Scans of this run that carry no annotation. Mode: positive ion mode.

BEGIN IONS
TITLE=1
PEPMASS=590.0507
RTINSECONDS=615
447.2791 1
588.4330 1
590.0507 100
END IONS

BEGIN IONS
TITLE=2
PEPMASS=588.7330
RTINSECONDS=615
331.1999 33
333.1936 49
389.2410 49
409.2559 40
447.2806 100
467.2973 39
505.3190 76
563.3555 66
585.3563 33
585.4234 38
585.4633 38
586.4444 59
END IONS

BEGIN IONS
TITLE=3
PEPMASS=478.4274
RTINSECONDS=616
80.9475 1
158.9580 1
205.0738 1
216.9191 1
462.3944 4
463.3958 2
475.2910 1
475.3648 2
475.4001 2
476.3009 1
476.4109 20
478.4274 100
END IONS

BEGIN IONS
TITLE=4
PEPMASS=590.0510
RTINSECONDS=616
389.2412 1
447.2792 1
588.4396 1
590.0510 100
END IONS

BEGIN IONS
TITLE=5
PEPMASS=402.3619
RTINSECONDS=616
95.0830 12
107.0827 7
109.0974 8
121.0978 7
123.1127 4
129.9833 4
133.0971 6
135.1135 14
147.1136 14
149.1284 7
151.1434 3
161.1288 15
163.1432 5
165.1603 3
175.1440 6
187.1460 4
369.3419 14
370.3428 4
384.3540 3
399.2972 12
400.3007 21
402.3626 100
END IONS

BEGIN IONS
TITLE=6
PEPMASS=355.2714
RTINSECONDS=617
80.9453 4
90.9743 10
158.9607 4
355.2723 100
END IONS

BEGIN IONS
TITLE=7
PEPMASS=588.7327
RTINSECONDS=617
305.1629 100
333.1947 61
371.2340 36
389.2427 63
409.2591 39
438.2800 39
447.2803 70
467.2998 48
496.3176 33
505.3174 65
563.3599 78
585.3858 37
585.4368 43
586.4584 70
END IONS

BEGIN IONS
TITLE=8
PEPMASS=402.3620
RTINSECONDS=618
95.0828 8
107.0828 4
109.0975 4
121.0982 9
123.1148 6
129.9856 5
133.0972 5
135.1120 9
145.0959 4
147.1115 8
149.1265 7
151.1465 4
161.1289 8
175.1445 7
201.1546 5
243.2007 5
337.0980 4
369.3406 16
370.3415 5
399.2965 18
400.2999 30
402.3615 100
END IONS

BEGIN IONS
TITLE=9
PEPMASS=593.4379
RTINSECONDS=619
590.0506 75
590.3848 100
590.7187 59
591.0531 24
591.3884 9
593.4385 12
END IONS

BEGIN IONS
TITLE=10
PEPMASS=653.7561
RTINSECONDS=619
226.9449 5
337.0950 100
338.0987 20
399.2018 5
650.5192 6
651.4858 13
653.7584 88
END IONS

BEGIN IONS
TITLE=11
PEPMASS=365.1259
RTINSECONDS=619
90.9747 39
158.9599 23
226.9433 11
243.0941 7
363.1736 3
363.2057 4
365.1262 100
END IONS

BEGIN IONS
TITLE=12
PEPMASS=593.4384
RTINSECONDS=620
590.0507 77
590.3847 100
590.7196 58
591.0529 25
591.3880 9
593.4393 16
END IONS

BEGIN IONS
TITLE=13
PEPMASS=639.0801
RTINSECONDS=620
158.9590 2
164.9171 1
226.9462 2
227.9522 1
355.2211 3
365.1245 2
383.2025 1
385.2277 5
513.4738 2
538.4481 2
571.4012 1
572.4028 2
590.3849 4
591.3829 2
624.3982 1
635.4003 2
635.5013 16
636.4515 9
636.5128 20
637.3864 2
637.4683 13
639.0824 100
END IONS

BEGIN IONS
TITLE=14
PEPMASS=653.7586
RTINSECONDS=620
226.9443 4
337.0959 100
338.0985 20
339.1018 6
399.2000 4
650.4859 7
651.4863 17
653.7589 52
END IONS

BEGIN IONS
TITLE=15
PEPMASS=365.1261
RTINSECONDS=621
90.9752 29
105.0307 4
158.9593 26
226.9452 9
243.0922 9
363.1988 5
365.1261 100
END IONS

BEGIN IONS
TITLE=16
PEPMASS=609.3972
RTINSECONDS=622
90.9725 1
104.9904 1
158.9606 1
167.1002 1
226.9480 1
267.1501 1
292.2899 1
337.0950 1
380.2411 1
447.2762 1
471.3288 7
472.3350 2
588.4813 1
590.0508 4
590.3870 4
590.7166 1
606.4644 4
606.5000 5
607.4629 4
607.5192 3
609.3989 100
END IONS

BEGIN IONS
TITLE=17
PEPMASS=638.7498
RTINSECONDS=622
158.9606 5
226.9445 6
325.1893 2
337.0990 3
355.2167 3
385.2263 8
386.2252 2
538.4460 3
571.3950 3
572.4008 2
590.3923 4
635.5038 44
635.6489 2
635.9197 2
636.5078 24
638.7483 100
END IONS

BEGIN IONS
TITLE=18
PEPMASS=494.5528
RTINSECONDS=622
90.9747 6
95.0821 2
105.0661 2
109.0986 2
122.0942 2
158.9587 4
163.1446 1
226.9426 3
243.2863 2
386.3683 1
476.4124 11
477.3651 1
477.4165 7
478.4219 2
491.4258 4
492.4408 22
494.5526 100
END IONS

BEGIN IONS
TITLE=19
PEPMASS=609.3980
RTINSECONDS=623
104.9894 1
389.2408 1
438.2791 1
471.3296 3
472.3288 1
590.0516 1
590.3844 1
606.4368 2
606.5040 3
607.3682 1
607.4404 2
607.4977 2
609.3979 100
END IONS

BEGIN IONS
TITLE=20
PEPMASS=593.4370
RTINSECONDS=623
590.0507 68
590.3849 93
590.5083 5
590.7192 52
591.0533 23
591.3929 9
591.4391 22
593.4385 100
END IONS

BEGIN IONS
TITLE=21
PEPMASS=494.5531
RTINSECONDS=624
90.9738 6
97.0978 1
105.0609 1
122.0936 2
123.0945 1
149.1262 1
158.9600 9
226.9453 5
242.2767 1
270.3191 1
476.4123 12
477.4132 6
478.4138 2
479.4188 1
491.4256 8
492.4409 27
494.5533 100
END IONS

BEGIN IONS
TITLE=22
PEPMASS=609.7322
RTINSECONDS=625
447.2795 1
471.3279 1
563.3589 1
606.4993 1
607.4680 1
607.5192 1
609.7313 100
END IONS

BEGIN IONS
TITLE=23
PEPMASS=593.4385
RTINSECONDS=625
590.0486 23
590.3861 32
590.4344 21
590.7190 18
591.0563 7
591.3887 6
591.4393 21
593.4382 100
END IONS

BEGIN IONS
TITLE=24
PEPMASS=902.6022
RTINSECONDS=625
117.0870 1
157.0996 1
175.1256 1
389.2390 1
447.2810 1
505.3236 1
563.3643 1
621.4044 1
679.4416 1
699.4741 1
899.9317 1
900.2704 1
900.6010 1
902.6011 100
END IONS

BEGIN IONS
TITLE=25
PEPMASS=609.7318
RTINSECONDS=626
389.2417 1
447.2811 1
505.3207 1
606.5015 1
607.4578 1
609.7318 100
END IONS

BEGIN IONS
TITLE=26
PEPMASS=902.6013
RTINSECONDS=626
157.1177 1
186.1183 1
226.9470 1
447.2788 1
505.3196 1
563.3604 1
679.4394 1
795.5201 1
899.5986 1
900.2778 1
902.6008 100
END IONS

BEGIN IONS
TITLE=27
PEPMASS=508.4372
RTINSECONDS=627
264.2588 4
386.3647 6
488.4133 14
489.4122 5
490.4266 68
491.4301 23
492.4448 5
494.4745 3
505.4090 4
506.4222 21
508.4370 100
END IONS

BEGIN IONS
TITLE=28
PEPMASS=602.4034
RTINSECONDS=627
117.0869 18
315.1479 100
316.1505 24
317.1607 14
319.1784 13
343.2139 19
351.2153 17
371.2304 12
380.2361 21
389.2386 21
409.2553 24
409.7551 10
438.2745 25
438.7760 14
447.2812 25
467.2958 13
496.3177 12
505.3201 15
599.4106 77
599.7151 21
600.0585 9
600.4147 45
END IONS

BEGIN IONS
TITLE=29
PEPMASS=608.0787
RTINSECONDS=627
117.0862 32
313.1884 27
331.1985 25
389.2393 54
409.2560 33
438.2705 25
447.2795 67
467.2970 28
496.3159 27
505.3207 59
563.3612 58
604.4706 44
605.4772 100
606.4835 90
END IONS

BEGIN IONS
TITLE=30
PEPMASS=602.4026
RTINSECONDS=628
117.0876 9
313.1881 10
315.1473 100
316.1521 22
319.1805 8
321.2315 12
343.2131 16
380.2356 19
389.2398 17
409.2544 19
409.7570 8
438.2742 15
438.7760 9
447.2791 22
467.2974 12
496.3164 10
505.3200 10
563.3619 9
599.4091 65
599.7167 13
600.0578 7
600.4196 36
END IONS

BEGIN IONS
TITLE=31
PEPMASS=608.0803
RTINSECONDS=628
342.2134 15
380.2343 20
389.2365 42
409.2594 23
438.2746 32
438.7762 15
447.2809 44
448.2820 18
467.2959 21
496.3133 14
505.3176 36
525.3361 21
563.3634 24
604.4719 48
605.4846 100
606.4944 70
END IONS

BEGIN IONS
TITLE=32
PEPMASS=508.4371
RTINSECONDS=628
264.2590 2
386.3682 8
488.4114 12
489.4157 3
490.4273 60
491.4320 30
492.4327 6
505.4066 2
506.4205 16
508.4367 100
END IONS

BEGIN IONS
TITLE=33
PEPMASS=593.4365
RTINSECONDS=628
334.1936 2
589.4264 1
590.0522 5
590.4369 31
590.7155 4
591.0501 2
591.4387 19
591.4711 17
593.4377 100
END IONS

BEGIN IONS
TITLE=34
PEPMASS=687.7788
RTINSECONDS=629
401.2186 77
402.2207 19
403.2213 4
684.3892 4
684.4600 5
684.4973 6
685.4822 68
687.7794 100
END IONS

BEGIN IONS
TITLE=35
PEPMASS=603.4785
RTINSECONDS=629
117.0876 5
175.1277 3
313.1899 4
319.1793 3
321.2313 61
322.2344 12
323.2458 30
324.2503 3
351.2137 3
371.2322 3
380.2362 7
389.2395 7
409.2563 6
438.2769 8
438.7788 4
447.2797 8
467.2955 6
496.3156 4
505.3219 4
600.4193 4
601.4346 5
603.4791 100
END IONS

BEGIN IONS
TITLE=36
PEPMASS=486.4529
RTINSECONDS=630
80.9455 6
90.9737 5
100.1096 100
101.1133 10
484.4333 6
END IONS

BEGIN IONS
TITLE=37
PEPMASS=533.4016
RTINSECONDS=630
249.1394 65
250.1425 10
262.2456 7
280.2542 5
530.4226 4
531.3723 100
533.3985 30
END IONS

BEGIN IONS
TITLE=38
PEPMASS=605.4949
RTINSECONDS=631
117.0872 2
313.1886 1
321.2318 14
322.2343 3
323.2467 30
324.2507 6
380.2359 2
389.2383 2
409.2567 2
409.7574 1
438.2747 2
447.2809 2
467.2970 2
505.3201 1
603.4795 26
605.4951 100
END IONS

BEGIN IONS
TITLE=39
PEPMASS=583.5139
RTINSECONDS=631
83.0841 13
95.0822 12
109.0977 12
111.1126 13
121.0977 21
135.1135 22
139.1083 15
149.1289 17
153.1230 12
163.1430 14
167.1391 19
177.1573 19
181.1538 18
195.1675 14
247.2353 61
248.2366 13
265.2444 100
266.2483 30
283.2536 40
299.2488 11
580.4170 11
581.4513 24
END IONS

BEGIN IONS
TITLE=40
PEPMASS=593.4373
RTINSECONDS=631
108.0850 2
117.0878 3
175.1263 2
447.2777 2
555.4256 2
563.3594 2
574.4515 1
590.0457 2
590.4722 23
591.4368 34
593.4396 100
END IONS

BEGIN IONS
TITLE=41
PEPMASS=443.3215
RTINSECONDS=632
179.0618 4
259.0277 3
315.0894 8
333.0987 5
389.1587 9
441.3040 3
443.3225 100
END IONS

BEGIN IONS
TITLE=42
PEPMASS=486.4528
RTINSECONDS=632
90.9725 5
100.1093 100
101.1120 9
158.9587 5
226.9458 5
486.4498 10
END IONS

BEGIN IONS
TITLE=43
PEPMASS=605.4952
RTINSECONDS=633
117.0880 1
321.2312 17
322.2354 3
323.2466 30
324.2499 6
380.2349 2
389.2421 3
409.2573 2
438.2780 2
447.2807 3
467.2986 2
505.3212 1
602.4697 1
603.4799 28
605.4955 100
END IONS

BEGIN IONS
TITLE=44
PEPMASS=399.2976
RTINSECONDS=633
129.9840 3
396.4456 13
397.2769 3
397.4491 6
399.2975 100
END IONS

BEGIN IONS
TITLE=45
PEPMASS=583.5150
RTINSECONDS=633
107.0825 9
109.0979 10
111.1143 9
125.0907 10
135.1129 20
139.1081 16
149.1296 23
153.1230 16
157.1189 10
163.1429 19
167.1393 14
177.1584 10
181.1546 12
185.1494 10
195.1695 9
247.2354 59
248.2398 15
265.2452 100
266.2494 20
283.2558 45
580.4494 9
581.4820 37
END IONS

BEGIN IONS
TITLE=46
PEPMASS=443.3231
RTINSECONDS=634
179.0621 3
259.0265 5
315.0843 4
333.0974 3
337.0987 2
389.1590 5
440.4023 2
441.3001 3
441.4127 3
443.3219 100
END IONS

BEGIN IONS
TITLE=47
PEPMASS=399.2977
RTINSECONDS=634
109.0622 2
129.9836 5
396.4485 13
397.4465 6
399.2973 100
END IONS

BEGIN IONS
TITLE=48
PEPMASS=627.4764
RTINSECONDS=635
317.1637 100
318.1670 15
327.2184 9
344.2476 11
345.2281 35
346.2307 7
609.4016 6
609.7370 4
624.4638 5
624.5031 5
625.4836 78
627.4799 36
END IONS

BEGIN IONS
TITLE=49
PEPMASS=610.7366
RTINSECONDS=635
194.0757 10
324.2493 10
329.1991 11
447.2803 12
607.4985 50
608.4543 48
609.0571 10
610.7359 100
END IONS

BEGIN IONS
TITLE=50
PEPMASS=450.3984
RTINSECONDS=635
90.9742 3
158.9593 4
448.2746 2
448.3790 16
450.3976 100
END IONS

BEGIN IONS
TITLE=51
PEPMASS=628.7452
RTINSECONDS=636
317.1633 64
318.1659 9
344.2455 5
345.2292 6
609.3951 4
609.7296 4
625.4822 24
626.4879 12
628.7444 100
END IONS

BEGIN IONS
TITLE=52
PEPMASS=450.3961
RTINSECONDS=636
90.9746 3
226.9464 2
448.3782 12
450.3979 100
END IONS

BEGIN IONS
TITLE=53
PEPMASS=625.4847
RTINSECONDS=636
317.1630 32
344.2476 5
539.9893 9
622.0123 100
622.4384 4
622.4960 5
623.0150 24
623.4476 5
623.5144 5
625.4825 49
END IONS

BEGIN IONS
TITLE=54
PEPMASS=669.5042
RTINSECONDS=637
158.9576 4
226.9441 7
361.2293 2
363.2098 3
363.2383 3
383.2116 2
599.4531 2
629.3555 12
630.3540 5
643.4144 3
643.7509 5
644.0908 2
665.9356 6
666.1834 8
666.4403 17
666.5139 4
666.6912 7
666.9494 2
667.1862 2
667.4745 14
667.7621 3
669.5057 100
END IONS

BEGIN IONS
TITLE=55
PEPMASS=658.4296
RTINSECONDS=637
226.9444 3
239.1170 3
345.1910 6
347.2139 2
373.2230 4
375.2454 4
403.2279 2
447.2793 2
592.5092 13
593.5109 5
610.0595 2
628.7413 3
638.8975 2
639.1595 2
654.5241 2
655.2678 2
655.3643 2
655.4915 11
656.4926 11
658.4277 100
END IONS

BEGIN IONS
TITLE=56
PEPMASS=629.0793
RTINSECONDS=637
315.1466 1
317.1624 12
318.1655 2
344.2448 1
345.2249 1
389.2393 1
409.2528 1
438.2751 1
447.2807 1
505.3150 1
609.3948 2
609.7316 2
610.0701 1
621.4026 1
625.4837 4
626.4863 5
627.4829 3
629.0782 100
END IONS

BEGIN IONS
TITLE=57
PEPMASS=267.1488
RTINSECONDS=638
249.1390 22
265.1343 11
267.1481 100
END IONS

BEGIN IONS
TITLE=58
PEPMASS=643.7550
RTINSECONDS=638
158.9608 2
216.9160 3
226.9445 3
317.1628 2
331.1888 2
357.1884 2
359.2122 8
361.2251 5
362.2209 2
363.2381 2
389.2390 3
447.2803 2
467.2973 2
505.3208 2
572.4825 2
573.4564 2
621.4082 2
640.4836 5
641.4547 10
641.5054 7
641.9150 3
643.7534 100
END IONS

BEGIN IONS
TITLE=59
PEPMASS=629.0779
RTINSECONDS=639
315.1464 1
317.1624 9
318.1662 2
344.2460 1
447.2799 1
621.3959 1
625.4812 2
626.4865 3
627.4802 1
629.0776 100
END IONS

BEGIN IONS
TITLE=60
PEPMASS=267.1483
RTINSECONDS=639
129.9850 4
249.1402 19
250.1425 5
265.1321 11
267.1480 100
END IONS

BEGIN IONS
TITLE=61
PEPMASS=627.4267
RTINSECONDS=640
117.0863 5
226.9460 8
315.1468 9
317.1627 100
318.1659 17
344.2459 4
380.2352 4
389.2388 8
438.2727 6
447.2780 8
467.2909 5
505.3172 6
563.3627 8
621.4024 8
624.4503 6
624.4873 6
625.4815 93
END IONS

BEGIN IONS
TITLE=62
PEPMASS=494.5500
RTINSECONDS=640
90.9740 4
158.9600 6
226.9444 4
476.4124 4
491.4254 8
492.4418 76
494.5507 100
END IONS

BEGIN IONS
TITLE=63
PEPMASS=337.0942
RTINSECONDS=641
267.1484 4
335.1705 15
337.0948 100
END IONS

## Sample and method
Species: Homo sapiens
MS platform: impact
Preparation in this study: C18 reversed-phase UHPLC on a Bruker Maxis Impact, positive polarity LC-MS/MS. Solvent blanks, standard mixes and swab blanks run alongside samples.
Method: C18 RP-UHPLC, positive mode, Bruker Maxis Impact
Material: Stool
Project: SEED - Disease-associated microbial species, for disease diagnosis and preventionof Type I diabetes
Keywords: SEED Grants, GNPS, Metabolomics, Type 1 Diabetes
Repository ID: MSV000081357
